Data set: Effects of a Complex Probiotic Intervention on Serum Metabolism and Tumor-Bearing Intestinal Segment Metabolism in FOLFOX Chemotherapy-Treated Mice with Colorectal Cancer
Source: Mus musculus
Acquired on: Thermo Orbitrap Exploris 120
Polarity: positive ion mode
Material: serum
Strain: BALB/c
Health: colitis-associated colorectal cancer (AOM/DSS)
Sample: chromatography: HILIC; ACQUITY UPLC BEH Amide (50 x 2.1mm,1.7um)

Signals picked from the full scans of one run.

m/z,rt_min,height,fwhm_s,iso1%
1086.085,1.23,1.7e5,29,-
910.073,1.23,1.6e5,19,-
364.084,1.23,1.6e5,7,-
1069.083,1.23,1.4e5,10,-
180.037,1.23,1.3e5,19,-
953.578,1.23,1.3e5,14,-
71.037,1.23,1.1e5,8,-
80.118,1.23,9.9e4,15,-
955.572,1.23,9.8e4,3,-
873.075,1.24,2.0e6,15,-
442.059,1.24,1.6e6,19,-
871.077,1.24,1.2e6,19,-
877.069,1.24,8.1e5,17,78
603.065,1.24,5.7e5,19,-
815.079,1.24,5.1e5,13,-
664.057,1.24,4.6e5,18,-
873.574,1.24,4.1e5,11,80
869.080,1.24,3.8e5,8,-
549.064,1.24,3.2e5,9,-
553.559,1.24,3.2e5,12,-
712.568,1.24,2.2e5,13,-
715.128,1.24,1.9e5,11,-
1115.082,1.24,1.9e5,14,-
870.578,1.24,1.7e5,9,-
343.041,1.24,1.7e5,12,-
758.222,1.24,1.3e5,34,-
725.048,1.24,1.0e5,12,-
951.581,1.24,1.0e5,5,-
1188.099,1.25,1.8e6,17,-
819.073,1.25,1.7e6,17,11
658.066,1.25,1.1e6,19,9
823.067,1.25,1.1e6,17,-
817.076,1.25,1.0e6,18,12
1186.102,1.25,6.6e5,13,-
609.056,1.25,6.3e5,20,27
825.064,1.25,5.7e5,13,-
1035.080,1.25,5.4e5,19,-
1034.081,1.25,5.0e5,14,-
341.044,1.25,4.5e5,17,-
417.555,1.25,4.0e5,13,-
337.050,1.25,3.8e5,11,-
713.567,1.25,2.9e5,8,-
183.034,1.25,2.6e5,15,-
685.203,1.25,2.5e5,59,-
88.064,1.25,2.2e5,12,-
1087.418,1.25,2.2e5,11,-
132.455,1.25,1.9e5,19,-
601.070,1.25,1.8e5,14,-
1038.075,1.25,1.8e5,27,-
132.677,1.25,1.8e5,21,-
132.899,1.25,1.8e5,19,-
926.077,1.25,1.7e5,7,-
981.577,1.25,1.7e5,9,-
908.076,1.25,1.6e5,17,-
1000.410,1.25,1.6e5,6,-
1194.586,1.25,1.4e5,13,88
1068.415,1.25,1.3e5,4,-
1086.750,1.25,1.3e5,13,-
731.401,1.25,1.1e5,6,-
981.078,1.27,7.2e5,17,-
1114.585,1.27,6.7e5,19,81
656.069,1.27,6.6e5,21,-
979.081,1.27,6.2e5,18,-
181.053,1.27,4.0e5,7,-
136.048,1.27,3.0e5,5,-
452.045,1.27,2.9e5,17,-
268.104,1.27,2.8e5,7,-
654.072,1.27,1.9e5,19,-
173.085,1.27,1.5e5,58,-
310.550,1.27,1.4e5,13,-
980.576,1.27,1.4e5,9,-
1119.577,1.27,1.4e5,13,-
394.048,1.27,1.3e5,10,-
132.233,1.27,1.1e5,17,-
284.047,1.27,1.0e5,14,-
234.040,1.28,3.2e5,18,-
985.071,1.28,2.1e5,20,-
421.549,1.28,1.9e5,17,-
1116.080,1.28,1.5e5,14,-
98.096,1.28,1.4e5,49,-
482.324,1.28,1.3e5,27,-
1071.081,1.28,1.2e5,23,-
133.121,1.28,1.1e5,16,-
502.051,1.28,1.1e5,6,-
1037.076,1.29,3.1e5,19,-
554.558,1.29,1.8e5,10,-
474.552,1.29,1.3e5,7,-
556.441,1.29,1.0e5,10,-
1111.590,1.30,4.2e5,21,-
259.092,1.30,2.6e5,3,-
1189.098,1.30,2.5e5,13,-
998.412,1.30,2.3e5,10,-
908.744,1.30,1.8e5,9,-
910.739,1.30,1.8e5,15,-
976.084,1.30,1.7e5,15,-
716.557,1.30,1.5e5,17,-
819.737,1.30,1.4e5,16,-
780.551,1.30,1.4e5,20,-
954.577,1.30,1.3e5,12,-
927.076,1.31,1.8e5,29,-
877.563,1.31,1.5e5,19,-
996.415,1.31,1.2e5,23,-
112.050,1.32,4.7e5,7,-
258.108,1.32,2.6e5,7,-
999.079,1.32,1.7e5,30,-
263.102,1.33,9.6e5,5,13
130.159,1.33,1.1e5,11,-
470.558,1.33,1.1e5,15,-
279.093,1.33,1.1e5,19,-
1117.079,1.33,1.0e5,17,-
684.202,1.34,4.1e5,69,-
500.054,1.34,1.9e5,25,-
713.001,1.34,1.7e5,23,-
364.220,1.34,1.5e5,19,-
536.165,1.34,1.3e5,33,-
452.394,1.34,8.4e4,7,-
454.389,1.35,3.1e5,15,-
1039.075,1.35,1.0e5,12,-
613.181,1.35,9.0e4,8,-
306.123,1.35,7.9e4,4,-
979.414,1.37,1.3e5,29,-
828.606,1.37,1.0e5,9,-
1141.086,1.37,9.7e4,5,-
1070.416,1.38,1.7e5,20,-
978.748,1.38,1.3e5,16,-
1030.088,1.38,1.3e5,17,-
80.948,1.38,1.3e5,24,-
158.117,1.40,2.2e5,3,-
450.358,1.40,1.9e5,13,-
1088.748,1.40,1.6e5,17,-
999.743,1.40,1.6e5,29,-
952.580,1.40,1.0e5,7,-
189.066,1.40,9.2e4,9,-
448.342,1.41,1.8e6,12,30
728.004,1.41,1.0e5,5,-
1193.590,1.41,8.8e4,9,-
338.341,1.42,1.4e5,25,-
111.092,1.42,1.0e5,9,-
74.060,1.42,8.7e4,7,-
226.082,1.43,8.7e5,6,-
452.373,1.43,2.2e5,12,-
1071.746,1.43,1.2e5,18,-
995.748,1.43,8.1e4,5,-
90.410,1.44,1.0e6,4,-
777.589,1.44,3.1e5,21,-
144.102,1.44,8.0e4,5,-
391.284,1.44,7.5e4,5,-
428.374,1.45,1.3e6,12,34
775.574,1.45,6.7e5,13,58
831.637,1.45,5.9e5,14,-
87.044,1.45,2.2e5,3,-
908.742,1.45,1.7e5,17,-
258.160,1.45,1.5e5,5,-
807.561,1.45,1.2e5,11,-
803.606,1.46,2.6e6,13,56
833.652,1.46,1.2e6,17,53
89.514,1.46,4.3e5,14,-
839.699,1.46,2.7e5,13,49
89.625,1.46,2.3e5,14,-
102.055,1.46,1.6e5,58,-
446.326,1.46,1.6e5,13,-
819.636,1.46,1.4e5,12,-
89.290,1.46,1.2e5,11,-
97.040,1.46,8.7e4,5,-
90.186,1.48,6.6e5,4,-
778.594,1.48,1.7e5,19,-
827.602,1.48,1.7e5,16,-
186.944,1.48,1.2e5,13,-
731.401,1.48,1.1e5,9,-
90.521,1.49,9.8e5,4,-
830.623,1.49,1.8e5,12,-
290.128,1.49,1.8e5,3,-
177.040,1.49,7.5e4,3,-
791.605,1.50,4.0e5,13,57
801.588,1.50,1.6e5,11,52
244.144,1.50,1.3e5,3,-
1000.410,1.50,1.2e5,17,-
88.050,1.50,1.1e5,5,-
204.086,1.50,9.7e4,15,-
90.410,1.51,2.2e6,4,-
176.078,1.51,2.8e5,5,-
203.015,1.51,2.2e5,6,-
412.341,1.51,1.4e5,7,-
181.033,1.51,1.4e5,4,-
89.849,1.52,4.1e5,11,-
829.620,1.52,3.5e5,13,-
832.640,1.52,3.1e5,16,-
926.076,1.52,1.3e5,11,-
845.592,1.52,1.2e5,8,-
218.989,1.52,8.0e4,3,-
157.076,1.52,6.6e4,5,-
116.045,1.53,9.9e5,5,-
89.738,1.53,8.3e5,11,-
295.226,1.53,1.1e5,9,-
277.216,1.53,1.1e5,9,-
820.638,1.53,8.5e4,5,-
166.072,1.54,1.2e6,6,8
422.326,1.54,3.4e5,10,31
825.684,1.54,3.1e5,11,54
414.357,1.54,1.7e5,9,-
841.715,1.54,1.7e5,18,-
228.196,1.54,1.0e5,8,-
803.656,1.54,9.9e4,7,-
416.556,1.54,8.8e4,6,-
835.665,1.55,1.4e6,13,63
813.763,1.55,5.2e5,9,43
116.107,1.55,4.6e5,3,-
821.652,1.55,2.5e5,11,-
980.582,1.55,1.0e5,4,-
868.081,1.55,1.0e5,6,-
556.440,1.55,7.7e4,5,-
398.326,1.56,1.9e6,8,-
827.700,1.56,7.7e5,12,50
90.297,1.56,7.1e5,6,-
686.201,1.56,1.9e5,58,-
838.681,1.56,9.5e4,10,-
1112.088,1.56,9.0e4,9,-
90.521,1.58,1.6e6,9,-
793.621,1.58,8.1e5,11,58
88.852,1.58,4.0e5,10,-
90.633,1.58,3.8e5,10,-
271.092,1.58,3.7e5,6,-
803.693,1.58,1.9e5,9,-
852.643,1.58,1.7e5,10,-
90.186,1.59,1.5e6,9,-
133.072,1.59,7.6e5,5,-
88.964,1.59,2.0e5,10,-
730.733,1.59,1.3e5,10,-
155.054,1.59,1.2e5,4,-
183.996,1.59,7.5e4,5,-
810.654,1.60,2.3e6,12,-
90.297,1.60,7.4e5,4,-
399.329,1.60,5.9e5,8,-
849.625,1.60,1.6e5,8,-
823.664,1.60,1.0e5,3,-
464.386,1.61,1.7e5,9,-
89.962,1.61,1.7e5,10,-
386.326,1.61,1.5e5,7,-
982.740,1.61,1.3e5,7,-
822.653,1.61,1.2e5,9,-
1069.082,1.61,1.1e5,8,-
790.677,1.61,1.0e5,7,-
346.038,1.61,9.7e4,6,-
74.060,1.61,7.2e4,6,-
396.310,1.62,8.1e5,9,30
394.295,1.62,6.4e5,9,26
1086.751,1.62,1.1e5,11,-
87.631,1.62,7.3e4,3,-
151.061,1.63,2.1e5,10,-
1070.414,1.63,9.7e4,3,-
130.065,1.64,6.4e5,5,-
78.175,1.64,6.1e5,3,-
473.554,1.65,1.2e5,8,-
166.086,1.68,3.8e5,2,-
126.022,1.68,2.8e5,4,-
168.032,1.68,2.7e5,3,-
194.081,1.69,2.6e6,3,-
81.290,1.69,2.5e6,3,-
79.008,1.69,1.6e6,15,-
77.951,1.69,1.6e6,3,-
733.994,1.69,1.5e6,3,-
555.055,1.69,1.4e6,3,-
185.071,1.69,9.9e5,2,-
112.050,1.69,8.1e5,5,-
116.070,1.69,6.0e5,5,-
984.073,1.69,4.3e5,2,-
130.050,1.69,4.1e5,11,-
128.070,1.69,3.9e5,17,-
264.107,1.69,3.2e5,3,-
773.652,1.70,2.4e6,4,41
81.066,1.70,2.3e6,3,-
781.619,1.70,2.1e6,3,47
797.652,1.70,1.8e6,11,46
771.638,1.70,1.7e6,5,55
536.406,1.70,1.3e6,5,29
802.685,1.70,1.3e6,4,-
735.994,1.70,1.0e6,3,-
737.990,1.70,8.6e5,2,-
779.602,1.70,7.4e5,4,-
87.295,1.70,7.2e5,11,-
769.617,1.70,6.6e5,3,-
84.181,1.70,5.7e5,3,-
84.404,1.70,5.0e5,3,-
358.979,1.70,4.6e5,3,-
345.002,1.70,4.2e5,2,-
218.092,1.70,3.9e5,5,-
87.407,1.70,3.6e5,11,-
118.086,1.70,3.3e5,6,-
87.071,1.70,2.9e5,3,-
600.403,1.70,2.8e5,4,-
84.292,1.70,2.8e5,3,-
72.081,1.70,2.7e5,5,-
158.060,1.70,2.6e5,7,-
83.957,1.70,2.5e5,3,-
137.046,1.70,2.0e5,8,-
92.037,1.70,1.8e5,63,-
81.401,1.71,2.4e6,5,-
782.567,1.71,2.0e6,9,37
580.432,1.71,1.9e6,5,-
835.664,1.71,1.7e6,3,51
751.574,1.71,1.7e6,3,45
810.602,1.71,1.5e6,11,-
851.637,1.71,1.3e6,3,-
118.032,1.71,1.2e6,7,-
767.542,1.71,1.1e6,4,-
81.177,1.71,1.0e6,5,-
166.072,1.71,9.1e5,5,-
726.056,1.71,9.0e5,4,-
115.086,1.71,8.7e5,8,-
699.541,1.71,8.4e5,7,-
902.570,1.71,7.3e5,3,-
739.577,1.71,7.1e5,3,-
803.660,1.71,6.8e5,4,-
171.091,1.71,6.2e5,10,-
358.295,1.71,6.1e5,5,-
392.279,1.71,5.5e5,3,-
436.354,1.71,4.7e5,5,-
81.513,1.71,4.3e5,5,-
226.159,1.71,4.2e5,73,-
763.521,1.71,3.8e5,3,-
830.681,1.71,3.6e5,3,-
156.984,1.71,2.5e5,7,-
82.847,1.71,2.4e5,3,-
739.513,1.72,2.7e6,6,57
769.560,1.72,2.3e6,4,39
298.114,1.72,1.9e6,5,-
80.618,1.72,1.1e6,6,-
82.393,1.72,9.1e5,5,-
79.733,1.72,8.1e5,5,-
808.583,1.72,6.3e5,9,-
761.521,1.72,5.4e5,5,-
736.566,1.72,4.8e5,3,-
100.039,1.72,4.4e5,11,-
242.113,1.72,4.2e5,4,-
596.368,1.72,4.2e5,5,-
82.504,1.72,3.8e5,6,-
812.624,1.72,3.1e5,5,-
762.638,1.72,2.7e5,4,-
614.481,1.72,2.5e5,5,-
104.107,1.72,2.5e5,5,-
99.092,1.72,1.9e5,5,-
114.055,1.72,1.7e5,13,-
704.642,1.73,2.2e6,7,-
722.546,1.73,2.0e6,5,100
1065.849,1.73,1.7e6,3,106
126.066,1.73,1.6e6,4,-
714.562,1.73,1.2e6,5,-
1084.822,1.73,1.1e6,3,72
1076.840,1.73,1.1e6,3,73
777.494,1.73,8.4e5,5,74
713.557,1.73,7.5e5,6,-
701.622,1.73,6.0e5,4,-
176.018,1.73,5.1e5,5,-
274.274,1.73,4.4e5,13,-
281.149,1.73,4.4e5,3,-
170.079,1.73,4.4e5,10,-
796.467,1.73,3.9e5,3,-
79.844,1.73,3.7e5,4,-
97.076,1.73,3.2e5,8,-
172.087,1.73,3.1e5,8,-
516.308,1.73,2.6e5,5,-
727.515,1.74,1.5e6,7,49
806.572,1.74,9.8e5,7,50
1073.834,1.74,8.3e5,3,119
75.061,1.74,7.8e5,3,-
80.729,1.74,5.0e5,5,-
550.329,1.74,4.7e5,4,-
1079.862,1.74,4.3e5,3,-
174.127,1.74,3.1e5,6,-
145.076,1.74,2.5e5,3,-
100.076,1.74,2.3e5,8,-
76.729,1.75,2.1e6,4,-
508.376,1.75,2.1e6,6,25
687.542,1.75,1.2e6,7,-
155.174,1.75,1.0e6,4,-
78.510,1.75,8.6e5,6,-
781.549,1.75,7.3e5,5,-
175.896,1.75,6.9e5,7,-
811.605,1.75,5.8e5,11,-
998.231,1.75,4.6e5,3,-
570.456,1.75,4.0e5,7,-
175.890,1.75,3.5e5,7,-
176.146,1.75,3.4e5,6,-
785.592,1.75,3.4e5,8,-
102.091,1.75,2.1e5,5,-
176.142,1.75,1.9e5,3,-
711.541,1.76,2.4e6,7,35
606.295,1.76,2.4e6,7,36
302.214,1.76,1.8e6,5,-
182.048,1.76,1.4e6,3,-
1135.668,1.76,1.2e6,5,58
634.481,1.76,1.1e6,5,43
371.264,1.76,1.0e6,7,68
721.540,1.76,8.1e5,5,47
1065.342,1.76,6.8e5,4,-
642.931,1.76,5.5e5,3,-
356.279,1.76,5.3e5,6,-
132.102,1.76,2.8e5,8,-
174.102,1.77,1.7e6,5,-
636.495,1.77,8.8e5,5,-
